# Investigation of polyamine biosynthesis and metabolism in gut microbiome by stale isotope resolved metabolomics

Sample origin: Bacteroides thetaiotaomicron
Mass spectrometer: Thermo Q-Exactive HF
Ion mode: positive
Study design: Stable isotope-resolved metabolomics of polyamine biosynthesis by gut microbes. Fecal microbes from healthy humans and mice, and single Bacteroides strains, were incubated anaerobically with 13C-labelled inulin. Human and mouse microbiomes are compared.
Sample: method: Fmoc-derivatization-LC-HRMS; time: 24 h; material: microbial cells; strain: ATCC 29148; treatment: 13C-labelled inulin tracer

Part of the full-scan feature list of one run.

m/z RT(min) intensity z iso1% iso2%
110.072 12.63 4.0e6 - - -
97.077 12.63 2.8e6 - - -
111.092 12.63 2.6e6 - - -
126.103 12.63 2.3e6 - - -
112.087 12.63 2.2e6 - - -
101.071 12.63 2.0e6 - - -
87.092 12.63 2.0e6 - - -
122.072 12.63 1.9e6 - - -
115.087 12.63 1.6e6 - - -
153.114 12.63 1.4e6 - - -
128.118 12.63 1.2e6 - - -
275.258 12.63 1.0e6 1 16 -
98.072 12.63 9.8e5 - - -
136.087 12.63 9.1e5 - - -
138.103 12.63 8.8e5 - - -
149.082 12.63 8.3e5 - - -
113.071 12.63 8.3e5 - - -
155.129 12.63 7.7e5 - - -
300.290 12.64 1.6e6 - - -
110.020 12.65 2.4e6 - - -
445.120 12.65 9.4e5 1 37 31
583.257 12.66 2.8e6 1 38 11
547.209 12.67 1.0e6 - - -
547.220 12.67 9.7e5 - - -
85.077 12.69 4.3e6 - - -
469.368 12.69 1.5e6 1 38 -
385.154 12.69 1.3e6 1 28 -
363.172 12.69 1.3e6 1 21 -
83.061 12.70 3.4e6 - - -
406.214 12.70 9.9e5 1 22 -
124.087 12.71 6.4e6 1 7 -
163.098 12.71 9.7e5 - - -
81.045 12.71 9.1e5 - - -
85.077 12.72 4.9e6 - - -
571.199 12.72 8.9e5 - - -
555.225 12.75 4.2e6 - - -
421.251 12.75 1.9e6 1 27 67
685.435 12.75 1.0e6 - - -
681.343 12.75 8.2e5 1 66 -
123.079 12.76 2.3e6 - - -
81.045 12.76 1.6e6 - - -
226.180 12.80 9.0e5 1 17 -
484.191 12.80 8.4e5 1 42 -
374.303 12.81 2.3e6 1 26 -
101.079 12.83 1.4e6 - - -
85.077 12.85 7.9e6 - - -
83.061 12.85 6.3e6 - - -
110.072 12.85 3.7e6 1 7 -
123.079 12.85 2.4e6 - - -
87.092 12.85 1.7e6 - - -
122.072 12.85 1.7e6 - - -
81.045 12.85 1.4e6 - - -
111.021 12.87 3.9e6 - - -
114.092 12.87 1.9e6 - - -
121.065 12.88 7.1e6 1 8 -
604.209 12.88 4.9e6 1 40 10
110.020 12.88 3.5e6 - - -
130.159 12.88 3.2e6 - - -
620.183 12.88 2.5e6 1 37 13
387.311 12.88 1.9e6 1 26 -
625.270 12.88 1.5e6 1 43 -
112.018 12.88 1.5e6 - - -
182.081 12.88 1.4e6 - - -
118.065 12.88 1.1e6 - - -
343.212 12.88 8.8e5 1 22 -
360.159 12.88 7.6e5 1 30 -
87.092 12.91 1.5e6 - - -
128.118 12.91 1.1e6 - - -
198.149 12.94 1.3e6 1 17 -
200.165 12.94 9.1e5 - - -
123.079 12.96 4.7e6 1 6 -
82.053 12.96 1.4e6 - - -
99.056 12.99 1.2e6 - - -
140.082 12.99 1.2e6 - - -
81.045 12.99 1.2e6 - - -
83.061 13.00 4.3e6 - - -
365.188 13.02 1.1e6 - - -
228.196 13.02 8.6e5 1 15 -
448.321 13.03 1.3e6 1 36 15
300.299 13.07 8.9e5 1 28 -
298.293 13.08 1.5e6 1 29 -
192.124 13.08 8.1e5 - - -
99.513 13.11 1.5e6 - - -
294.279 13.13 7.9e6 1 29 -
296.286 13.13 3.9e6 - - -
554.551 13.13 1.7e6 1 37 8
413.326 13.16 6.9e6 - - -
357.300 13.16 2.6e6 1 24 -
453.319 13.16 1.6e6 - - -
87.092 13.16 1.5e6 - - -
141.983 13.16 8.5e5 - - -
254.190 13.16 8.2e5 1 28 -
83.061 13.18 3.7e6 - - -
414.329 13.19 1.9e6 1 15 -
200.165 13.19 1.5e6 1 15 -
448.363 13.19 1.4e6 1 26 -
216.160 13.19 7.8e5 1 10 -
431.337 13.20 1.5e6 - - -
111.021 13.21 4.0e6 - - -
139.988 13.21 2.3e6 - - -
